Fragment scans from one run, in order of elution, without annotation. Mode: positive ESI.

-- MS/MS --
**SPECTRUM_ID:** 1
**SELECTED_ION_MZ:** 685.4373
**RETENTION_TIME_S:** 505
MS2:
> 407.2870 1;
> 685.4382 100

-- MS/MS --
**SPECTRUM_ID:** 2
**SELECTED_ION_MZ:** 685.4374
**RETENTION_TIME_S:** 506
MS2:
> 685.4374 100

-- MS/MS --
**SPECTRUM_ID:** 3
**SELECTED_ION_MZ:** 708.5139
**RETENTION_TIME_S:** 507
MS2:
> 439.1979 15;
> 446.3432 6;
> 495.2616 79;
> 496.2680 31;
> 497.2668 5;
> 551.3275 100;
> 552.3292 38;
> 553.3351 8;
> 607.3914 97;
> 608.3938 40;
> 609.3984 9;
> 663.4558 79;
> 664.4591 37;
> 665.4641 12

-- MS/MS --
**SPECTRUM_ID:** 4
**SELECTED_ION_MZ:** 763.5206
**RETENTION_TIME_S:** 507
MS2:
> 101.0456 76;
> 102.0496 4;
> 102.1021 9;
> 104.0822 3;
> 236.1352 15;
> 237.1361 2;
> 480.3641 10;
> 481.3677 3;
> 498.3755 48;
> 499.3782 18;
> 500.3842 4;
> 760.6115 100;
> 761.6154 61

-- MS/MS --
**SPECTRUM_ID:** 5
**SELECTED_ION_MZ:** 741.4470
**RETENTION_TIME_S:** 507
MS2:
> 124.9138 5;
> 142.9266 7;
> 461.1990 43;
> 462.2044 10;
> 463.2073 2;
> 474.3769 2;
> 599.5071 2;
> 640.5065 2;
> 685.4373 2;
> 737.6157 4;
> 738.6169 9;
> 739.4338 2;
> 739.6255 3;
> 741.4467 100

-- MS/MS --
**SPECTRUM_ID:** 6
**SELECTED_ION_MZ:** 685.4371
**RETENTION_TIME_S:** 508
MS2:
> 685.4370 100

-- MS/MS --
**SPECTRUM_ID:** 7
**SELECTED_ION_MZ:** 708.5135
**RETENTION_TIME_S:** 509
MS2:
> 439.1978 13;
> 446.3439 4;
> 495.2625 75;
> 496.2666 24;
> 497.2687 3;
> 551.3269 96;
> 552.3309 36;
> 553.3354 8;
> 607.3911 100;
> 608.3948 40;
> 609.3969 9;
> 663.4545 79;
> 664.4583 36;
> 665.4602 9

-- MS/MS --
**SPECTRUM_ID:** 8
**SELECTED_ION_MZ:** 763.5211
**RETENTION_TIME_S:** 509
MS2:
> 101.0456 100;
> 102.0488 4;
> 102.1024 13;
> 104.0820 3;
> 144.0805 4;
> 236.1346 16;
> 480.3645 9;
> 481.3650 2;
> 498.3748 49;
> 499.3800 19;
> 500.3884 4;
> 760.6118 95;
> 761.6135 56

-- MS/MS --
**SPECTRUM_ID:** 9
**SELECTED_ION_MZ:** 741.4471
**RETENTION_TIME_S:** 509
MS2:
> 83.0336 2;
> 124.9147 7;
> 142.9263 5;
> 461.1991 47;
> 462.2051 9;
> 463.2052 2;
> 475.3790 2;
> 476.3822 2;
> 599.5013 3;
> 685.4398 2;
> 737.6116 4;
> 738.6191 9;
> 739.6201 3;
> 741.4466 100

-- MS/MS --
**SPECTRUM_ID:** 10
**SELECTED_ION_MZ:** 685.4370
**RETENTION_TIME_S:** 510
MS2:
> 685.4366 100

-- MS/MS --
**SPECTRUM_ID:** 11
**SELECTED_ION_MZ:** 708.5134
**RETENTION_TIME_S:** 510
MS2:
> 439.1977 14;
> 440.2019 3;
> 495.2625 80;
> 496.2648 27;
> 497.2711 5;
> 551.3273 98;
> 552.3308 36;
> 553.3310 7;
> 607.3907 100;
> 608.3946 43;
> 609.3951 9;
> 663.4542 75;
> 664.4588 34;
> 665.4614 9

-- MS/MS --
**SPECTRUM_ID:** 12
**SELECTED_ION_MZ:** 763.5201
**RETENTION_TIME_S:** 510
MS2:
> 101.0455 100;
> 102.0471 5;
> 102.1024 14;
> 104.0821 3;
> 236.1359 10;
> 480.3649 9;
> 481.3644 2;
> 498.3753 31;
> 499.3794 13;
> 500.3865 3;
> 502.4079 3;
> 760.6113 69;
> 761.6144 45

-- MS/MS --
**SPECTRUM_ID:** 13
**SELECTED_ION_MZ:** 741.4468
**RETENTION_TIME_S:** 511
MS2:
> 124.9135 4;
> 142.9252 4;
> 461.1984 42;
> 462.1994 9;
> 474.3711 2;
> 475.3761 2;
> 499.3773 2;
> 599.5065 2;
> 639.4986 2;
> 685.4343 2;
> 737.6133 3;
> 738.6204 9;
> 739.6179 4;
> 741.4465 100

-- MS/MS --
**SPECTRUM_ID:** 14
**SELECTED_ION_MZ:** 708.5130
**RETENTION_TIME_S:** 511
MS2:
> 439.1989 15;
> 440.2015 5;
> 495.2622 86;
> 496.2662 27;
> 497.2718 5;
> 551.3262 100;
> 552.3304 36;
> 553.3322 7;
> 607.3896 88;
> 608.3940 38;
> 609.3978 8;
> 663.4534 69;
> 664.4564 33;
> 665.4600 8

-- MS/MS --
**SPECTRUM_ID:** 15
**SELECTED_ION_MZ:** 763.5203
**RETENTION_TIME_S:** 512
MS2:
> 97.0509 2;
> 98.0470 2;
> 101.0456 100;
> 102.0486 5;
> 102.1025 11;
> 104.0811 2;
> 236.1356 11;
> 480.3640 9;
> 481.3689 3;
> 498.3750 43;
> 499.3777 14;
> 500.3868 4;
> 760.6105 87;
> 761.6136 53

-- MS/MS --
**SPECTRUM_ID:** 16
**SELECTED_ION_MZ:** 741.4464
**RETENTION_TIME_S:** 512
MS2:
> 124.9145 5;
> 142.9261 7;
> 236.1357 2;
> 461.1982 39;
> 462.2019 9;
> 463.2097 1;
> 475.3761 2;
> 476.3807 2;
> 599.5018 2;
> 657.4981 1;
> 737.6127 4;
> 738.6164 9;
> 739.6240 2;
> 741.4456 100

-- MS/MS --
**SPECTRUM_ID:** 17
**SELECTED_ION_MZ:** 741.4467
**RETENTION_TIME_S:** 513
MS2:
> 124.9142 7;
> 142.9270 5;
> 236.1342 1;
> 461.1985 46;
> 462.2015 9;
> 463.2105 2;
> 474.3769 2;
> 475.3783 2;
> 499.3808 2;
> 599.5024 2;
> 737.6130 4;
> 738.6232 8;
> 739.6230 3;
> 741.4456 100

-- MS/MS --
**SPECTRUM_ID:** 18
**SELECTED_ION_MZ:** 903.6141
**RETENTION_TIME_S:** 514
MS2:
> 124.0678 3;
> 147.0962 3;
> 273.1752 5;
> 313.1686 12;
> 315.1860 4;
> 316.1948 3;
> 613.4249 5;
> 627.4019 18;
> 628.4080 8;
> 741.4512 15;
> 742.4397 4;
> 764.4277 4;
> 901.6512 4;
> 903.6172 100

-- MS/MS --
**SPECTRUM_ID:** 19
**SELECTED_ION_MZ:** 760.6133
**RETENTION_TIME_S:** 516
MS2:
> 101.0458 6;
> 144.0801 2;
> 236.1349 13;
> 237.1389 2;
> 480.3647 10;
> 481.3679 3;
> 498.3767 48;
> 499.3788 16;
> 500.3839 3;
> 600.5076 2;
> 671.5226 3;
> 757.4171 2;
> 758.5935 4;
> 760.6128 100

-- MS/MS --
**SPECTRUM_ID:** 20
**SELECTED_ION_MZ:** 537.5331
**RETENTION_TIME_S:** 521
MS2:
> 281.2845 15;
> 282.2676 100;
> 283.2704 19;
> 284.2716 2;
> 299.2935 19;
> 537.5356 3

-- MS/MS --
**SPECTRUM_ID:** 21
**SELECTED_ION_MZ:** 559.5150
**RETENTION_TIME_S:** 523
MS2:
> 557.4100 1;
> 559.5154 100

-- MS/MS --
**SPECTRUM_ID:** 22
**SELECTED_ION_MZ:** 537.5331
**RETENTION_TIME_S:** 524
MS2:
> 281.2823 14;
> 282.2672 100;
> 283.2695 21;
> 284.2754 4;
> 299.2945 20;
> 300.2988 4;
> 537.5297 3

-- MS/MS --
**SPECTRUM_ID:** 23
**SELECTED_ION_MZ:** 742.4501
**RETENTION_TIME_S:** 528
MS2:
> 124.9140 10;
> 142.9263 15;
> 236.1346 4;
> 461.1999 100;
> 462.2021 22;
> 463.2089 6;
> 463.2819 3;
> 599.5142 4;
> 600.5126 2;
> 639.5094 3;
> 657.5059 5;
> 739.6198 7;
> 740.6267 3;
> 742.4492 100

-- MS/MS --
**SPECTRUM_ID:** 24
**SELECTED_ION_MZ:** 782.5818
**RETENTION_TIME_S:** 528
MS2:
> 124.0650 4;
> 184.0556 100;
> 185.0610 6;
> 417.2934 3;
> 615.5108 3;
> 695.5265 28;
> 696.5332 17;
> 697.5439 3;
> 708.5571 7;
> 722.6002 13;
> 723.5984 5;
> 779.6346 3;
> 780.5575 4;
> 782.5927 25

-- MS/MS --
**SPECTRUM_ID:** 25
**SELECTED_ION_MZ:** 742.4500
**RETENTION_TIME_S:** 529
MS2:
> 124.9148 14;
> 142.9265 14;
> 236.1371 4;
> 325.2059 3;
> 461.1993 97;
> 462.2041 23;
> 475.3792 3;
> 484.3581 5;
> 599.5021 6;
> 600.5120 3;
> 657.5120 8;
> 738.6187 7;
> 739.6157 12;
> 742.4509 100

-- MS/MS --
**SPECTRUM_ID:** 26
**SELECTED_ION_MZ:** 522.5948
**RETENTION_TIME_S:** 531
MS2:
> 101.0453 2;
> 124.0597 2;
> 481.2812 2;
> 522.5950 100

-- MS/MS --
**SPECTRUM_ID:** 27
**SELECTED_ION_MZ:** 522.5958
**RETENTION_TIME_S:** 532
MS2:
> 361.1398 2;
> 519.3992 2;
> 520.2556 2;
> 520.5789 2;
> 522.5951 100

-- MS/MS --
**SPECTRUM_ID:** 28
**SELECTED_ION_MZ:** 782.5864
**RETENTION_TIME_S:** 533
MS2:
> 86.0701 4;
> 124.0630 5;
> 184.0548 100;
> 185.0594 8;
> 295.1318 3;
> 695.5197 37;
> 696.5294 12;
> 697.5461 6;
> 708.5519 6;
> 722.6015 6;
> 723.5861 4;
> 779.4138 3;
> 780.6464 3;
> 782.5917 25

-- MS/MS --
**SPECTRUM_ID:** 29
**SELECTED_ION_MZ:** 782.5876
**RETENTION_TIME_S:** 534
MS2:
> 124.9770 5;
> 146.9596 4;
> 184.0551 100;
> 185.0574 4;
> 695.5284 38;
> 696.5261 24;
> 697.5292 7;
> 708.5624 5;
> 722.5934 9;
> 723.6024 4;
> 739.4274 4;
> 779.6526 5;
> 780.5507 3;
> 782.5919 36

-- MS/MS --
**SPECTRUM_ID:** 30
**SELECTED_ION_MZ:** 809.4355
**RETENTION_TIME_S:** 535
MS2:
> 146.9608 6;
> 236.0144 6;
> 461.1995 9;
> 462.2113 5;
> 501.1913 4;
> 601.5182 3;
> 623.4968 2;
> 657.5131 3;
> 747.5189 3;
> 763.4284 100;
> 764.4364 37;
> 765.4389 13;
> 766.4536 4;
> 806.5481 4

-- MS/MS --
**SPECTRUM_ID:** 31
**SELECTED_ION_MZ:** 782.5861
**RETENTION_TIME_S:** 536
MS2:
> 184.0548 100;
> 185.0586 6;
> 415.2729 3;
> 460.3531 3;
> 695.5277 26;
> 696.5263 14;
> 697.5389 5;
> 708.5548 4;
> 709.5574 4;
> 722.5954 11;
> 723.5975 7;
> 779.5303 2;
> 780.6439 3;
> 782.5912 29

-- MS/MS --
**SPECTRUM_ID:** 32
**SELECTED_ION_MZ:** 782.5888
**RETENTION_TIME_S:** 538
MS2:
> 184.0551 100;
> 185.0600 4;
> 415.2806 3;
> 460.3517 3;
> 695.5215 34;
> 696.5253 17;
> 697.5298 7;
> 698.5443 3;
> 708.5538 5;
> 722.5977 11;
> 723.5905 4;
> 779.5557 4;
> 780.5736 3;
> 782.5933 24

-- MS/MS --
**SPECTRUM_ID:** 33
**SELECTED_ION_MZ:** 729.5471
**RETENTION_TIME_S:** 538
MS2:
> 447.2808 2;
> 449.3000 6;
> 450.3364 2;
> 451.3181 3;
> 470.3467 6;
> 685.4387 40;
> 686.4398 22;
> 687.4399 6;
> 712.5538 3;
> 726.5383 2;
> 726.6059 5;
> 727.5146 3;
> 727.5889 3;
> 729.5475 100

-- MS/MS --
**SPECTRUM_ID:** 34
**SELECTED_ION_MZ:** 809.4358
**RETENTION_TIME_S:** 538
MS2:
> 146.9603 8;
> 236.0116 4;
> 461.1980 15;
> 483.1855 6;
> 484.1899 3;
> 501.1909 4;
> 621.4828 3;
> 623.4985 3;
> 750.6283 3;
> 763.3535 4;
> 763.4285 100;
> 764.4336 46;
> 765.4399 13;
> 806.5616 5

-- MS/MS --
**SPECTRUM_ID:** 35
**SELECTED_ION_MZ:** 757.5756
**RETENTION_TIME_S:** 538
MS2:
> 184.0555 6;
> 236.1346 30;
> 480.3641 17;
> 481.3723 5;
> 498.3746 100;
> 499.3778 24;
> 500.3818 7;
> 599.5035 17;
> 600.5089 10;
> 671.5249 22;
> 672.5292 8;
> 684.5472 5;
> 685.5587 3;
> 757.5755 32

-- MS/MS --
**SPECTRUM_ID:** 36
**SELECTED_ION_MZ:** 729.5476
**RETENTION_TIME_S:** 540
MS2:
> 208.1010 1;
> 319.2101 2;
> 431.2890 3;
> 449.2965 3;
> 470.3410 2;
> 643.4919 3;
> 685.4349 25;
> 686.4412 11;
> 687.4406 4;
> 713.5508 2;
> 726.6052 1;
> 727.5283 2;
> 727.6175 3;
> 729.5465 100

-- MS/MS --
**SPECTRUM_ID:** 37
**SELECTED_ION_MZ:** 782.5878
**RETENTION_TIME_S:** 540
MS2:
> 124.0638 3;
> 184.0550 100;
> 185.0596 5;
> 415.2718 3;
> 695.5244 34;
> 696.5286 17;
> 697.5346 6;
> 708.5551 5;
> 722.5968 6;
> 723.6107 4;
> 739.4346 2;
> 779.5341 3;
> 782.5908 33

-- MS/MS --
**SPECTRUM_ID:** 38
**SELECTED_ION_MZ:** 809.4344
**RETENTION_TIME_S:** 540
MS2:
> 146.9623 5;
> 236.0156 5;
> 461.2008 17;
> 462.2151 3;
> 483.1764 5;
> 501.1982 3;
> 749.5357 3;
> 750.6176 4;
> 763.3604 3;
> 763.4287 100;
> 764.4301 47;
> 765.4346 14;
> 781.4437 3;
> 806.5755 6

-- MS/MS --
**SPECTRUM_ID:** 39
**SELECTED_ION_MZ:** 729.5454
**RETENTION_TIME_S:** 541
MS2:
> 447.2816 2;
> 449.3022 7;
> 450.3215 1;
> 470.3540 3;
> 643.4806 2;
> 685.4380 20;
> 686.4433 9;
> 687.4379 1;
> 711.5219 3;
> 726.5530 3;
> 726.6066 2;
> 727.5366 1;
> 727.6080 1;
> 729.5466 100

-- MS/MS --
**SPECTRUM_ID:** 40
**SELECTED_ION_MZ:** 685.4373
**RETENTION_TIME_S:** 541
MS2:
> 211.0808 3;
> 264.2580 4;
> 265.2335 4;
> 282.2682 22;
> 283.2707 4;
> 300.2814 3;
> 301.2839 5;
> 572.4573 3;
> 648.6361 5;
> 666.6396 15;
> 667.6420 7;
> 683.4482 4;
> 683.6358 3;
> 685.4404 100

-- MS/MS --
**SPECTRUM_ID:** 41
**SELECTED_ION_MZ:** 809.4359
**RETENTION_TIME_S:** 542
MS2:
> 146.9611 9;
> 236.0132 7;
> 461.2022 11;
> 462.2027 5;
> 483.1810 8;
> 501.1926 4;
> 600.5097 4;
> 623.5002 7;
> 749.5048 4;
> 763.4304 100;
> 764.4346 49;
> 765.4307 12;
> 766.4415 4;
> 806.5703 4

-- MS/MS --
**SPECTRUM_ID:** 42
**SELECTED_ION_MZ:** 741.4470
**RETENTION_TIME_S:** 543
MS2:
> 124.9141 5;
> 142.9266 5;
> 236.1341 1;
> 461.1995 37;
> 462.2013 8;
> 474.3759 1;
> 475.3783 1;
> 639.4919 1;
> 657.5055 3;
> 658.5036 1;
> 737.6153 2;
> 738.6157 6;
> 739.6251 2;
> 741.4470 100

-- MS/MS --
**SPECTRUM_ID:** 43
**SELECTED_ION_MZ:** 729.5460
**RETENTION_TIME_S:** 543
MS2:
> 208.1018 3;
> 447.2823 5;
> 449.3019 3;
> 449.3391 3;
> 470.3408 2;
> 643.4922 9;
> 685.4360 31;
> 686.4375 18;
> 687.4459 3;
> 711.5340 5;
> 712.5231 2;
> 727.4601 4;
> 727.5525 4;
> 729.5469 100

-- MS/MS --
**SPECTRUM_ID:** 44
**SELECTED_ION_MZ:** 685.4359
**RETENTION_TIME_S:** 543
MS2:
> 264.2540 6;
> 265.2479 5;
> 282.2661 14;
> 300.2764 6;
> 384.3723 3;
> 648.6288 9;
> 649.6416 6;
> 666.6410 15;
> 667.6443 6;
> 683.3775 3;
> 685.4363 100

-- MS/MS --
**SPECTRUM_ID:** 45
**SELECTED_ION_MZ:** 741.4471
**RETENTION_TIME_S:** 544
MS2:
> 124.9142 5;
> 142.9264 3;
> 461.1997 35;
> 462.2032 9;
> 463.2085 2;
> 474.3720 1;
> 475.3799 1;
> 639.4906 1;
> 657.5062 3;
> 658.5084 1;
> 737.6152 2;
> 738.6199 8;
> 739.6261 2;
> 741.4478 100

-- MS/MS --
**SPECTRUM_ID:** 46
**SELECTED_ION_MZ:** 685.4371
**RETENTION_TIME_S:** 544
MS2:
> 237.0919 3;
> 264.2547 5;
> 265.2393 3;
> 282.2679 14;
> 300.2780 5;
> 547.4729 4;
> 648.6385 4;
> 666.6350 12;
> 667.6508 3;
> 683.3969 3;
> 683.5463 3;
> 683.6213 6;
> 685.4382 100

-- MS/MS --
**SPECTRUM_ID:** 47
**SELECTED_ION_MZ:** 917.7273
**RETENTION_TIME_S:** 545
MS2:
> 317.1994 12;
> 575.5042 2;
> 599.5077 3;
> 635.4704 2;
> 636.4652 3;
> 637.4832 8;
> 638.4772 4;
> 639.4950 2;
> 741.4517 4;
> 763.4296 10;
> 764.4299 2;
> 783.6173 2;
> 915.7234 2;
> 917.7256 100

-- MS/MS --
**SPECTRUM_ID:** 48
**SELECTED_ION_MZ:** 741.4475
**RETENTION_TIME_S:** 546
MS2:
> 124.9144 5;
> 142.9273 5;
> 461.1999 43;
> 462.2035 9;
> 463.2028 1;
> 475.3789 3;
> 476.3748 1;
> 599.5064 1;
> 603.5333 2;
> 657.5057 4;
> 737.6129 3;
> 738.6185 7;
> 739.6253 2;
> 741.4467 100

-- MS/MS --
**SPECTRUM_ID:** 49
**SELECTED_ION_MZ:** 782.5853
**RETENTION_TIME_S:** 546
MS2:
> 184.0551 100;
> 185.0590 7;
> 695.5222 26;
> 696.5255 12;
> 697.5334 5;
> 708.5554 4;
> 709.5612 3;
> 722.5987 5;
> 782.5898 25

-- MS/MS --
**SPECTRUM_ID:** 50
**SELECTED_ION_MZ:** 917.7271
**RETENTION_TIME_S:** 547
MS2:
> 317.1977 8;
> 318.2002 5;
> 319.2156 2;
> 601.5220 2;
> 615.5004 1;
> 621.4808 1;
> 635.4651 4;
> 636.4823 2;
> 637.4775 5;
> 741.4481 5;
> 763.4297 7;
> 764.4294 2;
> 914.7634 2;
> 917.7282 100

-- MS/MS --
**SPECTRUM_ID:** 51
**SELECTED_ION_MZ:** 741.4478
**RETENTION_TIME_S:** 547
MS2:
> 124.9142 5;
> 142.9270 5;
> 461.1995 37;
> 462.2024 10;
> 463.2111 1;
> 475.3807 2;
> 599.4992 2;
> 603.5394 2;
> 657.5096 4;
> 658.5158 1;
> 737.6139 3;
> 738.6175 8;
> 739.6253 3;
> 741.4470 100

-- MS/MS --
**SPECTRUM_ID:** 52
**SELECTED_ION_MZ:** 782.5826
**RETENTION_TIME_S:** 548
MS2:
> 124.9772 2;
> 184.0554 100;
> 185.0588 8;
> 207.9820 2;
> 695.5237 28;
> 696.5287 11;
> 697.5344 4;
> 708.5517 2;
> 722.5979 4;
> 782.5884 21

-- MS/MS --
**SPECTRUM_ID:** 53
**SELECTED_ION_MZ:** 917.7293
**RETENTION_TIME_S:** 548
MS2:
> 277.2037 3;
> 317.2010 10;
> 318.2033 3;
> 319.2043 2;
> 613.4917 1;
> 635.4645 3;
> 637.4852 6;
> 638.4871 3;
> 639.4976 2;
> 741.4493 4;
> 763.4298 4;
> 764.4432 3;
> 915.7260 2;
> 917.7274 100

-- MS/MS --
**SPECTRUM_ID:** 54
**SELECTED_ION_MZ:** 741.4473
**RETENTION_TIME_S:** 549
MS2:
> 124.9139 6;
> 142.9269 5;
> 461.1997 40;
> 462.2039 10;
> 463.2064 2;
> 474.3727 2;
> 475.3778 3;
> 599.5009 2;
> 603.5344 6;
> 657.5078 5;
> 737.6135 3;
> 738.6191 11;
> 739.6183 3;
> 741.4462 100

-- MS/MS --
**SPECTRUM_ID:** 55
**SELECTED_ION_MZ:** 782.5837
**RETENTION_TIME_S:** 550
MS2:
> 184.0551 100;
> 185.0587 6;
> 207.9812 4;
> 695.5243 20;
> 696.5266 10;
> 697.5359 3;
> 708.5569 3;
> 722.5928 2;
> 782.5875 18

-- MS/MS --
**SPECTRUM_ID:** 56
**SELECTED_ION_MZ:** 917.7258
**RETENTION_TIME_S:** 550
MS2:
> 317.1975 12;
> 318.2035 3;
> 319.2199 3;
> 601.5187 2;
> 621.4877 2;
> 635.4658 3;
> 636.4677 2;
> 637.4758 5;
> 638.4903 3;
> 639.4893 2;
> 763.4220 3;
> 764.4243 2;
> 915.7242 2;
> 917.7266 100

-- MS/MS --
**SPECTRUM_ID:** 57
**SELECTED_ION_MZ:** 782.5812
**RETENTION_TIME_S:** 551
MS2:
> 184.0551 100;
> 185.0585 6;
> 207.9819 7;
> 695.5224 15;
> 696.5278 8;
> 697.5333 3;
> 708.5561 2;
> 722.5940 2;
> 782.5879 15

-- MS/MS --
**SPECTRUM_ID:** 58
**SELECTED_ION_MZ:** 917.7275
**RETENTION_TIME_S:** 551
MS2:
> 317.1983 10;
> 318.1969 2;
> 461.2004 3;
> 599.4964 2;
> 601.5203 2;
> 613.4773 3;
> 635.4619 4;
> 637.4820 11;
> 638.4790 4;
> 741.4400 3;
> 763.4292 4;
> 764.4268 2;
> 782.5793 2;
> 917.7256 100

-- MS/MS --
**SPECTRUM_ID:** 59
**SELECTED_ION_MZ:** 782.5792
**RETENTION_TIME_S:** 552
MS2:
> 184.0552 100;
> 185.0582 6;
> 207.9813 13;
> 575.5056 2;
> 695.5230 13;
> 696.5285 7;
> 708.5588 2;
> 722.5929 3;
> 782.5864 13

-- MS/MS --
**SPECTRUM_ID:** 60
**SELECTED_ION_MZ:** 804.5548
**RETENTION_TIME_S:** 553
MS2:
> 86.0701 13;
> 146.9606 92;
> 461.2025 13;
> 599.5038 26;
> 621.4853 83;
> 622.4883 42;
> 623.4991 18;
> 717.4459 36;
> 718.4534 15;
> 745.4815 63;
> 746.4849 33;
> 747.4954 17;
> 763.4282 57;
> 804.5565 100

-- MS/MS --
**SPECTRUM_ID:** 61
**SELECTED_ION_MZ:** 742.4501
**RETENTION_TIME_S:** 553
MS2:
> 124.9148 16;
> 142.9268 12;
> 184.0555 23;
> 461.1990 93;
> 462.2037 19;
> 599.5037 24;
> 600.5062 13;
> 601.5159 8;
> 603.5344 35;
> 604.5370 11;
> 657.5069 15;
> 658.5117 6;
> 739.6180 7;
> 742.4507 100

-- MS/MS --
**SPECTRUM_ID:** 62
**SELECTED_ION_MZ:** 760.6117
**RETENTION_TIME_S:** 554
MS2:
> 163.9881 4;
> 184.0549 16;
> 236.1341 12;
> 350.2607 3;
> 480.3636 9;
> 498.3758 50;
> 499.3778 15;
> 500.3809 4;
> 575.5026 35;
> 576.5049 16;
> 671.5229 13;
> 672.5265 6;
> 758.5911 11;
> 760.6111 100

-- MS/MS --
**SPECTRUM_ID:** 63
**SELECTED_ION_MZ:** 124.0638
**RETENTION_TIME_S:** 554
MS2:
> 83.0332 22;
> 84.0376 7;
> 107.0372 9;
> 108.0432 12;
> 121.0657 6;
> 122.0719 16;
> 124.0645 100

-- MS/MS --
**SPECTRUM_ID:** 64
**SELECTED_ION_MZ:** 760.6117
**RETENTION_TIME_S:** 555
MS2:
> 163.9889 5;
> 184.0554 15;
> 236.1348 13;
> 480.3642 10;
> 481.3669 3;
> 498.3760 49;
> 499.3802 16;
> 500.3855 4;
> 575.5029 19;
> 576.5057 7;
> 621.4860 4;
> 671.5232 5;
> 758.5887 4;
> 760.6118 100

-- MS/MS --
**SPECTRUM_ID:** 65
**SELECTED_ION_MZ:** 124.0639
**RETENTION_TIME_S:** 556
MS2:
> 83.0340 21;
> 84.0363 6;
> 107.0356 15;
> 108.0450 9;
> 110.0590 5;
> 122.0735 18;
> 124.0631 100

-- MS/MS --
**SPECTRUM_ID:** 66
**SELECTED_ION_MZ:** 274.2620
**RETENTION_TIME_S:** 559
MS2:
> 70.0352 4;
> 88.0496 7;
> 102.0674 3;
> 106.0611 12;
> 231.2385 4;
> 256.2511 13;
> 257.2506 3;
> 274.2616 100

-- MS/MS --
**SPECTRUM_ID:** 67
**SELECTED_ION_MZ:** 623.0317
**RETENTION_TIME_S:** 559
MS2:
> 269.9231 5;
> 289.9312 5;
> 331.9444 6;
> 351.9508 5;
> 393.9620 17;
> 413.9709 9;
> 415.9666 8;
> 455.9827 12;
> 475.9916 13;
> 477.9859 28;
> 540.0027 77;
> 541.0022 8;
> 558.0104 24;
> 623.0314 100

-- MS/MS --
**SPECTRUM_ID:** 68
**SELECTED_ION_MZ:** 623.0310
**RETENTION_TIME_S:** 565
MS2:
> 269.9254 4;
> 289.9306 4;
> 331.9450 9;
> 351.9512 5;
> 393.9613 14;
> 413.9709 9;
> 415.9655 10;
> 455.9828 10;
> 475.9909 15;
> 477.9859 24;
> 540.0042 71;
> 541.0066 9;
> 558.0159 25;
> 623.0318 100

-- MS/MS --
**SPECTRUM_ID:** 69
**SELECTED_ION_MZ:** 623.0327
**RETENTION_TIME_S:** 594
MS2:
> 289.9318 6;
> 331.9448 9;
> 351.9516 7;
> 393.9638 17;
> 413.9710 12;
> 415.9671 13;
> 455.9820 14;
> 457.9789 4;
> 475.9886 19;
> 477.9847 31;
> 540.0041 76;
> 541.0048 10;
> 558.0148 26;
> 623.0321 100

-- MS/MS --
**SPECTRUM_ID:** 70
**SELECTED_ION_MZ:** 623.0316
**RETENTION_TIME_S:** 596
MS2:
> 289.9317 5;
> 331.9447 11;
> 351.9520 7;
> 393.9634 19;
> 413.9720 11;
> 415.9679 13;
> 455.9828 16;
> 457.9788 4;
> 475.9897 17;
> 477.9867 32;
> 540.0035 85;
> 541.0043 9;
> 558.0145 30;
> 623.0319 100

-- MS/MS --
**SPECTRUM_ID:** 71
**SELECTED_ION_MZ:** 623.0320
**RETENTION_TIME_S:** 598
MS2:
> 289.9318 6;
> 331.9442 8;
> 351.9502 6;
> 393.9649 14;
> 413.9718 9;
> 415.9664 9;
> 455.9817 12;
> 457.9795 5;
> 475.9897 15;
> 477.9848 30;
> 540.0042 72;
> 541.0096 7;
> 558.0138 23;
> 623.0320 100

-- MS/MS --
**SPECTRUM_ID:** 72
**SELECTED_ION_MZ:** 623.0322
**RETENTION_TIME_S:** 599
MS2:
> 331.9454 7;
> 351.9514 8;
> 353.9462 5;
> 393.9628 13;
> 413.9708 9;
> 415.9652 9;
> 455.9838 13;
> 457.9806 6;
> 475.9882 18;
> 477.9847 29;
> 540.0046 76;
> 541.0045 8;
> 558.0162 23;
> 623.0311 100

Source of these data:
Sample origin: Cantharellus subalbidus
Instrument: impact HD
Study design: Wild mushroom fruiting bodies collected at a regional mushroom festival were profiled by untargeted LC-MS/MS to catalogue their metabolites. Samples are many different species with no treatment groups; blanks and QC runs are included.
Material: mushroom fruiting body tissue
Setting: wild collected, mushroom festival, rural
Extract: methanol
Title: Mount Pisgah Mushrooms 2019 Samples
